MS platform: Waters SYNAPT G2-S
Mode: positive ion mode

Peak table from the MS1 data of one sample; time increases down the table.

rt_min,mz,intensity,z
6.34,141.982,3.2e2,-
6.34,279.862,2.1e2,-
6.34,245.891,2.0e2,-
6.34,187.922,1.9e2,-
6.34,231.098,1.9e2,-
6.34,185.925,1.5e2,-
6.34,109.968,1.4e2,-
6.36,158.003,1.5e2,-
6.36,790.331,1.0e2,-
6.37,201.885,3.0e2,-
6.37,395.673,2.4e2,-
6.37,388.248,2.0e2,-
6.37,165.910,1.3e2,-
6.37,140.067,1.2e2,-
6.37,140.962,1.0e2,-
6.37,105.032,8.1e1,-
6.38,268.905,4.0e2,-
6.40,371.224,4.3e2,-
6.40,97.962,3.2e2,-
6.40,193.914,1.9e2,-
6.40,170.096,1.7e2,-
6.41,183.111,2.6e2,-
6.41,213.888,2.4e2,-
6.41,112.051,1.7e2,-
6.41,320.451,1.2e2,-
6.43,191.931,2.5e2,-
6.43,196.911,2.0e2,-
6.43,605.276,1.4e2,-
6.43,87.943,1.3e2,-
6.44,217.858,3.6e2,-
6.44,305.954,3.0e2,-
6.44,149.022,2.1e2,-
6.44,138.969,2.1e2,-
6.44,262.858,1.6e2,-
6.45,171.099,4.2e2,-
6.45,218.928,3.1e2,-
6.45,301.071,2.5e2,-
6.45,392.813,1.8e2,-
6.45,96.971,9.1e1,-
6.46,257.097,2.6e2,-
6.46,199.149,2.4e2,-
6.46,429.236,1.5e2,-
6.46,182.188,1.2e2,-
6.48,392.809,2.7e2,-
6.48,275.884,2.5e2,-
6.48,413.260,2.3e2,-
6.48,443.531,1.9e2,-
6.48,169.904,1.8e2,-
6.48,101.964,1.2e2,-
6.48,290.853,1.0e2,-
6.51,277.094,5.6e2,-
6.51,231.096,2.0e2,-
6.51,234.861,1.6e2,-
6.53,143.959,1.7e2,-
6.53,145.034,1.6e2,-
6.54,624.627,3.0e2,-
6.54,790.343,2.6e2,-
6.54,616.648,2.3e2,-
6.54,126.970,1.9e2,-
6.54,110.960,1.9e2,-
6.54,90.976,1.6e2,-
6.57,173.080,3.2e2,-
6.57,231.118,2.1e2,-
6.57,131.929,1.3e2,-
6.59,307.856,3.1e2,-
6.59,309.935,1.9e2,-
6.60,279.863,2.8e2,-
6.60,140.959,2.2e2,-
6.62,103.955,1.4e2,-
6.63,104.008,5.4e2,-
6.64,213.889,1.7e2,-
6.64,149.905,1.5e2,-
6.64,234.860,1.4e2,-
6.65,191.931,2.3e2,-
6.65,197.127,1.8e2,-
6.66,395.675,2.6e2,-
6.66,625.132,1.5e2,-
6.66,152.055,1.1e2,-
6.67,114.965,3.1e2,-
6.67,99.969,2.8e2,-
6.67,275.887,2.4e2,-
6.67,131.968,1.5e2,-
6.67,181.984,1.5e2,-
6.67,187.922,1.1e2,-
6.69,115.963,4.3e2,-
6.69,171.149,3.0e2,-
6.72,194.116,4.3e2,-
6.74,214.913,3.7e2,-
6.74,141.982,3.7e2,-
6.74,371.034,3.5e2,-
6.74,307.857,2.2e2,-
6.74,257.098,1.8e2,-
6.75,415.249,3.6e2,-
6.75,177.957,1.8e2,-
6.75,145.034,1.1e2,-
6.75,245.891,9.8e1,-
6.76,432.276,4.6e2,-
6.76,149.023,3.3e2,-
6.76,114.970,1.7e2,-
6.76,143.958,1.5e2,-
6.78,118.086,3.0e2,-
6.78,261.125,1.7e2,-
6.79,459.275,2.5e2,-
6.79,183.111,2.3e2,-
6.80,624.134,3.7e2,-
6.80,640.149,3.7e2,-
6.80,117.959,1.8e2,-
6.81,236.937,4.1e2,-
6.81,71.929,3.3e2,-
6.81,790.334,3.1e2,-
6.81,108.960,2.6e2,-
6.82,476.305,3.4e2,-
6.82,148.038,1.5e2,-
6.83,199.092,3.5e2,-
6.83,533.793,3.0e2,-
6.83,301.072,2.7e2,-
6.83,128.970,2.2e2,-
6.83,156.888,2.1e2,-
6.84,533.626,3.4e2,-
6.84,262.857,2.7e2,-
6.84,171.148,2.2e2,-
6.85,201.885,3.3e2,-
6.85,319.952,2.9e2,-
6.85,166.957,1.8e2,-
6.85,476.300,4.4e2,-
6.85,136.930,4.0e2,-
6.85,217.101,3.6e2,-
6.85,348.068,3.5e2,-
6.86,640.159,3.4e2,-
6.86,341.091,2.5e2,-
6.86,219.896,2.3e2,-
6.87,688.150,4.0e2,-
6.87,219.053,3.5e2,-
6.88,241.882,4.5e2,-
6.88,94.965,3.1e2,-
6.89,245.132,2.4e2,-
6.89,181.985,2.0e2,-
6.94,167.916,5.8e2,-
6.95,624.629,5.3e2,-
6.97,230.887,3.3e2,-
6.98,520.326,5.3e2,-
6.98,216.127,4.2e2,-
6.99,157.082,4.1e2,-
6.99,182.960,3.1e2,-
6.99,137.963,3.1e2,-
7.00,218.926,4.2e2,-
7.09,217.103,5.2e2,-
11.59,840.328,5.1e2,-
11.59,140.998,3.3e2,-
11.62,90.511,3.8e2,-
11.65,143.965,4.5e2,-
11.65,228.279,3.8e2,-
11.68,215.898,5.3e2,-
11.68,623.344,4.3e2,-
11.74,135.123,3.3e2,-
11.77,584.330,5.5e2,-
11.77,297.230,5.3e2,-
11.77,209.163,4.5e2,-
11.81,105.075,5.5e2,-
11.81,342.322,5.1e2,-
11.81,479.294,5.1e2,-
11.81,219.185,3.2e2,-
11.81,273.178,3.1e2,-
11.84,118.070,5.7e2,-
11.84,359.119,5.2e2,-
11.87,388.228,5.4e2,-
11.87,326.229,4.9e2,-
11.93,716.469,5.8e2,-
11.93,199.081,5.1e2,-
11.93,415.041,5.1e2,-
11.93,641.545,4.7e2,-
11.96,225.122,5.7e2,-
11.96,109.106,4.4e2,-
11.96,467.248,4.4e2,-
11.96,182.969,3.7e2,-
12.00,313.157,5.9e2,-
12.00,251.175,3.8e2,-
12.00,405.279,3.8e2,-
12.00,144.989,3.5e2,-
12.00,601.541,3.3e2,-
12.03,515.264,5.2e2,-
12.03,171.157,3.7e2,-
12.06,313.249,5.1e2,-
12.06,851.648,4.6e2,-
12.06,584.349,4.6e2,-
12.06,549.506,2.9e2,-
12.10,95.090,4.0e2,-
12.10,217.114,2.7e2,-
12.15,282.291,2.4e2,-
12.18,550.455,5.7e2,-
12.18,441.319,4.4e2,-
12.18,855.607,4.2e2,-
12.18,317.128,3.4e2,-
12.18,194.149,3.0e2,-
12.22,658.635,5.1e2,-
12.22,191.151,4.1e2,-
12.22,228.241,4.0e2,-
12.22,791.591,3.4e2,-
12.22,439.359,3.3e2,-
12.22,761.560,3.2e2,-
